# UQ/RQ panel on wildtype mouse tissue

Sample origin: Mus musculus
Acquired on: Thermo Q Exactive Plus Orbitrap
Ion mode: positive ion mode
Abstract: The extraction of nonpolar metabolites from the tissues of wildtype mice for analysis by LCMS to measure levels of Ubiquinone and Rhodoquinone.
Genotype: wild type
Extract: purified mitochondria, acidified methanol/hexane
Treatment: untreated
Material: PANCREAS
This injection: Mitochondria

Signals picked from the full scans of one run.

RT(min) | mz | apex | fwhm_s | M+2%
10.12 | 867.466 | 3.1e4 | 3 | -
10.12 | 846.460 | 3.5e4 | 3 | -
10.12 | 864.593 | 2.9e4 | 2 | -
10.13 | 879.566 | 2.5e4 | 4 | -
10.13 | 898.489 | 2.5e4 | 9 | -
10.13 | 773.527 | 2.4e4 | 5 | -
10.13 | 764.232 | 2.4e4 | 10 | -
10.14 | 740.742 | 4.5e4 | 23 | -
10.14 | 820.456 | 3.4e4 | 4 | -
10.14 | 856.414 | 4.1e4 | 10 | -
10.14 | 822.439 | 3.6e4 | 5 | -
10.14 | 831.414 | 2.3e4 | 2 | -
10.14 | 820.601 | 2.2e4 | 3 | -
10.14 | 802.443 | 6.2e4 | 13 | -
10.14 | 848.459 | 5.2e4 | 11 | -
10.14 | 892.468 | 4.6e4 | 4 | -
10.14 | 835.539 | 2.8e4 | 4 | -
10.14 | 996.511 | 2.6e4 | 15 | -
10.14 | 866.458 | 5.2e4 | 4 | -
10.14 | 720.571 | 4.2e4 | 22 | -
10.14 | 928.610 | 3.6e4 | 2 | -
10.14 | 794.435 | 3.5e4 | 2 | -
10.14 | 631.552 | 3.0e4 | 2 | -
10.14 | 879.585 | 2.7e4 | 2 | -
10.14 | 829.518 | 2.6e4 | 1 | -
10.15 | 830.425 | 3.4e4 | 8 | -
10.15 | 822.451 | 3.3e4 | 2 | -
10.15 | 846.450 | 2.9e4 | 4 | -
10.15 | 854.578 | 2.6e4 | 2 | -
10.15 | 852.568 | 4.0e4 | 17 | -
10.15 | 778.468 | 4.1e4 | 6 | -
10.15 | 915.459 | 2.8e4 | 22 | -
10.15 | 847.466 | 2.3e4 | 16 | -
10.16 | 940.481 | 2.8e4 | 14 | -
10.16 | 834.496 | 2.2e4 | 1 | -
10.16 | 817.653 | 6.9e4 | 4 | -
10.16 | 971.437 | 3.1e4 | 5 | -
10.16 | 740.247 | 4.5e4 | 35 | -
10.17 | 907.593 | 4.0e4 | 2 | -
10.17 | 891.452 | 3.8e4 | 2 | -
10.17 | 845.469 | 2.4e4 | 15 | -
10.17 | 854.425 | 2.3e4 | 5 | -
10.17 | 824.454 | 5.5e4 | 10 | -
10.18 | 844.458 | 4.3e4 | 4 | -
10.18 | 754.566 | 4.1e4 | 22 | -
10.18 | 822.436 | 3.4e4 | 2 | -
10.18 | 865.600 | 2.9e4 | 5 | -
10.18 | 890.445 | 7.1e4 | 2 | -
10.18 | 834.493 | 2.8e4 | 2 | -
10.18 | 928.768 | 2.3e4 | 16 | -
10.18 | 892.465 | 3.7e4 | 3 | -
10.18 | 846.465 | 2.6e4 | 5 | -
10.18 | 928.582 | 4.2e4 | 4 | -
10.18 | 698.511 | 3.5e4 | 28 | -
10.18 | 864.595 | 2.9e4 | 3 | -
10.19 | 778.570 | 2.8e4 | 4 | -
10.19 | 835.548 | 2.7e4 | 1 | -
10.19 | 931.507 | 2.2e4 | 1 | -
10.19 | 880.626 | 4.4e4 | 2 | -
10.19 | 821.437 | 2.5e4 | 2 | -
10.19 | 994.505 | 2.8e4 | 2 | -
10.20 | 907.604 | 4.4e4 | 4 | -
10.20 | 777.554 | 3.3e4 | 3 | -
10.20 | 968.493 | 2.3e4 | 12 | -
10.20 | 916.460 | 2.2e4 | 8 | -
10.20 | 816.545 | 6.8e4 | 31 | -
10.21 | 797.586 | 3.1e4 | 11 | -
10.21 | 940.473 | 2.6e4 | 1 | -
10.21 | 794.427 | 3.4e4 | 4 | -
10.21 | 731.593 | 2.2e4 | 15 | -
10.21 | 929.580 | 2.4e4 | 3 | -
10.21 | 864.443 | 2.3e4 | 2 | -
10.22 | 907.519 | 3.9e4 | 1 | -
10.22 | 971.441 | 2.7e4 | 5 | -
10.22 | 800.661 | 2.3e4 | 22 | -
10.22 | 849.466 | 2.8e4 | 5 | -
10.22 | 944.490 | 3.0e4 | 4 | -
10.22 | 835.534 | 2.9e4 | 2 | -
10.23 | 828.507 | 4.7e4 | 3 | -
10.23 | 819.593 | 4.8e4 | 62 | -
10.23 | 828.519 | 4.7e4 | 3 | -
10.23 | 832.254 | 2.9e4 | 2 | -
10.23 | 931.518 | 2.5e4 | 5 | -
10.23 | 846.453 | 3.2e4 | 3 | -
10.23 | 864.445 | 2.7e4 | 12 | -
10.23 | 691.511 | 5.7e4 | 35 | -
10.23 | 874.730 | 5.2e4 | 65 | -
10.23 | 829.509 | 2.5e4 | 5 | -
10.24 | 880.626 | 4.7e4 | 1 | -
10.24 | 844.606 | 3.9e4 | 16 | -
10.24 | 778.562 | 2.8e4 | 1 | -
10.24 | 846.616 | 2.4e4 | 16 | -
10.24 | 907.587 | 3.8e4 | 2 | -
10.24 | 795.442 | 2.2e4 | 10 | -
10.24 | 823.441 | 2.5e4 | 1 | -
10.25 | 736.541 | 5.8e4 | 2 | -
10.25 | 817.541 | 2.7e4 | 2 | -
10.25 | 814.652 | 7.3e4 | 15 | -
10.25 | 766.769 | 3.2e4 | 9 | -
10.25 | 867.453 | 3.0e4 | 11 | -
10.25 | 834.499 | 2.8e4 | 7 | -
10.26 | 864.602 | 3.1e4 | 4 | -
10.26 | 923.497 | 2.7e4 | 37 | -
10.26 | 844.453 | 3.8e4 | 15 | -
10.26 | 821.446 | 2.4e4 | 2 | -
10.26 | 973.438 | 2.4e4 | 19 | -
10.26 | 853.559 | 2.2e4 | 13 | -
10.26 | 794.439 | 3.1e4 | 4 | -
10.26 | 914.461 | 2.7e4 | 7 | -
10.26 | 854.567 | 2.5e4 | 8 | -
10.27 | 740.302 | 3.8e4 | 22 | -
10.27 | 880.599 | 3.8e4 | 2 | -
10.27 | 856.446 | 3.2e4 | 5 | -
10.27 | 764.407 | 2.4e4 | 3 | -
10.27 | 846.469 | 2.4e4 | 5 | -
10.27 | 608.511 | 4.4e4 | 34 | -
10.27 | 865.591 | 3.1e4 | 20 | -
10.27 | 692.516 | 2.8e4 | 26 | -
10.27 | 803.437 | 2.8e4 | 3 | -
10.27 | 912.590 | 2.7e4 | 1 | -
10.28 | 928.616 | 3.3e4 | 1 | -
10.28 | 994.512 | 3.1e4 | 18 | -
10.28 | 736.551 | 5.4e4 | 9 | -
10.28 | 882.487 | 3.9e4 | 1 | -
10.28 | 849.467 | 2.6e4 | 17 | -
10.28 | 908.518 | 2.5e4 | 8 | -
10.29 | 802.642 | 3.1e4 | 17 | -
10.29 | 815.549 | 2.5e4 | 3 | -
10.29 | 766.248 | 4.2e4 | 41 | -
10.29 | 822.439 | 3.8e4 | 2 | -
10.29 | 748.246 | 2.8e4 | 2 | -
10.29 | 835.527 | 2.6e4 | 3 | -
10.29 | 706.543 | 2.2e4 | 4 | -
10.29 | 944.487 | 2.8e4 | 4 | -
10.30 | 875.483 | 3.0e4 | 2 | -
10.30 | 828.514 | 4.1e4 | 2 | -
10.30 | 883.514 | 3.6e4 | 1 | -
10.30 | 886.562 | 7.6e4 | 1 | -
10.30 | 822.452 | 4.3e4 | 4 | -
10.30 | 748.311 | 2.4e4 | 2 | -
10.30 | 990.470 | 2.3e4 | 3 | -
10.31 | 766.305 | 4.3e4 | 20 | -
10.31 | 737.537 | 2.7e4 | 14 | -
10.31 | 854.569 | 2.4e4 | 1 | -
10.31 | 796.576 | 6.3e4 | 7 | -
10.31 | 931.517 | 2.6e4 | 12 | -
10.31 | 794.440 | 2.4e4 | 12 | -
10.33 | 928.608 | 3.7e4 | 5 | -
10.33 | 787.495 | 3.3e4 | 1 | -
10.33 | 875.483 | 3.2e4 | 1 | -
10.33 | 835.523 | 2.5e4 | 2 | -
10.33 | 896.478 | 2.4e4 | 10 | -
10.33 | 864.591 | 2.9e4 | 2 | -
10.34 | 892.637 | 2.9e4 | 2 | -
10.34 | 779.557 | 2.4e4 | 5 | -
10.34 | 928.586 | 4.2e4 | 1 | -
10.34 | 828.515 | 4.3e4 | 2 | -
10.34 | 833.242 | 2.9e4 | 49 | -
10.35 | 736.537 | 5.6e4 | 2 | -
10.35 | 802.438 | 4.7e4 | 9 | -
10.35 | 854.567 | 2.6e4 | 4 | -
10.35 | 886.548 | 7.9e4 | 4 | -
10.35 | 833.596 | 3.5e4 | 25 | -
10.35 | 650.526 | 3.2e4 | 1 | -
10.35 | 772.598 | 3.1e4 | 4 | -
10.36 | 835.524 | 2.8e4 | 1 | -
10.36 | 912.567 | 2.4e4 | 8 | -
10.36 | 737.532 | 3.2e4 | 13 | -
10.36 | 779.550 | 3.1e4 | 1 | -
10.36 | 864.602 | 2.8e4 | 3 | -
10.36 | 914.453 | 2.4e4 | 1 | -
10.36 | 892.463 | 3.7e4 | 2 | -
10.36 | 766.769 | 3.2e4 | 23 | -
10.36 | 891.444 | 3.0e4 | 2 | -
10.37 | 817.676 | 7.6e4 | 11 | -
10.37 | 829.524 | 2.5e4 | 4 | -
10.37 | 631.558 | 3.3e4 | 16 | -
10.37 | 803.443 | 3.0e4 | 2 | -
10.37 | 822.599 | 2.2e4 | 14 | -
10.37 | 832.598 | 6.3e4 | 54 | -
10.37 | 822.440 | 4.1e4 | 4 | -
10.37 | 944.476 | 2.7e4 | 1 | -
10.37 | 971.439 | 2.3e4 | 8 | -
10.38 | 828.537 | 3.2e4 | 1 | -
10.38 | 851.490 | 2.7e4 | 6 | -
10.38 | 620.436 | 3.3e4 | 14 | -
10.38 | 832.252 | 3.2e4 | 5 | -
10.39 | 708.504 | 3.2e4 | 57 | -
10.39 | 884.531 | 3.0e4 | 7 | -
10.39 | 883.508 | 4.5e4 | 23 | -
10.39 | 856.440 | 2.6e4 | 3 | -
10.39 | 822.453 | 4.4e4 | 4 | -
10.40 | 886.561 | 8.0e4 | 2 | -
10.40 | 797.563 | 3.5e4 | 4 | -
10.40 | 852.566 | 4.0e4 | 18 | -
10.40 | 754.568 | 3.0e4 | 1 | -
10.41 | 848.455 | 4.6e4 | 17 | -
10.41 | 772.525 | 3.7e4 | 5 | -
10.41 | 891.456 | 3.2e4 | 2 | -
10.41 | 892.458 | 3.0e4 | 2 | -
